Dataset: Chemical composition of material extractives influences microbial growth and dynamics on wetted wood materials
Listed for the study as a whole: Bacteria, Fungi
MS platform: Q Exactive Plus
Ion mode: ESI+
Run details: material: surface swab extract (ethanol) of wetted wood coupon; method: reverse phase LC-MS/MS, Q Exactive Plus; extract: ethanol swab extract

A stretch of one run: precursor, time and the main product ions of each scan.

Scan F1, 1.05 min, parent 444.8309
peak_list = [(156.0944, 4), (182.9620, 9), (198.9395, 100), (199.9405, 10), (200.9731, 32), (201.9731, 8), (202.9701, 9), (214.9177, 11), (216.9500, 74), (217.9507, 7), (218.9835, 11), (226.9984, 4), (229.8927, 8), (231.9257, 17), (232.9261, 6), (234.9593, 7), (240.9530, 10), (241.9537, 7), (242.9503, 6), (312.9202, 10), (330.9314, 5)]

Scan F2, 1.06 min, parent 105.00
peak_list = [(60.0809, 19), (68.9821, 100), (69.9828, 11), (86.9925, 26), (87.9932, 3)]

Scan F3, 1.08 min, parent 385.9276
peak_list = [(84.9591, 6), (115.1229, 18), (119.1573, 4), (182.9624, 25), (198.9392, 39), (200.9725, 97), (201.8976, 5), (202.9717, 5), (213.9147, 52), (216.9505, 28), (218.9496, 5), (218.9831, 39), (229.8934, 16), (231.9252, 100), (245.9409, 4), (249.9365, 17), (267.0118, 4), (271.0516, 6), (271.9066, 5), (280.8964, 6), (289.0608, 7), (354.8062, 5)]

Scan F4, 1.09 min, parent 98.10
peak_list = [(56.9650, 28), (71.0603, 4), (71.9401, 49), (72.9370, 3), (82.0286, 100), (87.0420, 4), (89.9508, 4), (98.0963, 6)]

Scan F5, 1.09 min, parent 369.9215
peak_list = [(115.1227, 6), (182.9618, 11), (183.0979, 7), (198.9396, 26), (200.9724, 48), (201.9739, 6), (202.9690, 14), (203.9306, 7), (213.9156, 25), (214.0505, 58), (214.9171, 47), (216.9509, 26), (218.9832, 20), (231.9255, 50), (232.9272, 9), (238.9047, 8), (240.9545, 5), (256.9155, 11), (281.8989, 27), (282.8935, 100), (283.8932, 9), (300.9046, 21)]

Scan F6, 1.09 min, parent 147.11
peak_list = [(66.0189, 4), (68.0164, 3), (68.9821, 20), (69.9828, 11), (70.9796, 12), (82.0136, 35), (83.0142, 20), (84.0112, 26), (84.0806, 58), (86.9926, 11), (87.9932, 6), (88.9524, 4), (88.9901, 8), (100.0241, 5), (102.0217, 4), (110.0085, 100), (111.0095, 76), (112.0060, 92), (128.0190, 22), (129.0202, 17), (130.0165, 20), (130.0861, 28)]

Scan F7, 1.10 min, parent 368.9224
peak_list = [(84.9593, 8), (111.0339, 7), (165.0241, 8), (182.9625, 33), (183.0983, 9), (195.8131, 7), (198.9400, 35), (200.9725, 80), (201.9735, 28), (202.9706, 35), (213.9158, 11), (214.0503, 100), (214.9168, 51), (216.9509, 31), (218.9837, 29), (231.9255, 64), (232.9287, 9), (240.9523, 12), (280.8974, 89), (281.8982, 60), (282.8945, 91), (300.9042, 8)]

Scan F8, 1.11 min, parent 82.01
peak_list = [(53.0188, 12), (58.9980, 12), (62.0239, 47), (67.0216, 4), (71.0291, 49), (78.0367, 6), (82.0137, 100)]

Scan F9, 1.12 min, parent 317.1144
peak_list = [(182.9626, 18), (183.0981, 18), (184.0990, 14), (185.0949, 12), (198.9402, 5), (200.9731, 53), (201.9742, 20), (202.9711, 16), (203.9306, 5), (213.8651, 27), (213.9147, 6), (218.9843, 21), (231.8756, 11), (231.9255, 28), (232.9260, 5), (243.9115, 19), (249.9370, 6), (257.8560, 6), (261.9218, 5), (271.9055, 100), (275.8673, 7), (289.9171, 15)]

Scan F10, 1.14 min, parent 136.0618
peak_list = [(55.9455, 6), (72.9370, 3), (73.0647, 3), (82.0136, 4), (99.9350, 72), (117.9455, 25), (131.9612, 3), (136.0615, 100)]

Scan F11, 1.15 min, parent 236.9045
peak_list = [(58.0653, 11), (84.0095, 9), (84.9596, 74), (102.0200, 9), (122.9243, 20), (154.9672, 21), (163.0756, 40), (172.9779, 56), (173.0485, 39), (173.0923, 11), (182.9626, 20), (185.0294, 7), (190.9890, 24), (191.0251, 6), (191.0593, 26), (199.9403, 68), (200.9372, 100), (200.9726, 75), (217.9519, 40), (218.9479, 75), (218.9826, 33), (219.0529, 35)]

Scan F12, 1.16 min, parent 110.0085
peak_list = [(56.9650, 100), (61.0074, 47), (66.0438, 23), (66.8944, 24), (66.9882, 24), (68.9818, 44), (70.0126, 34), (71.9401, 39), (74.0178, 29)]
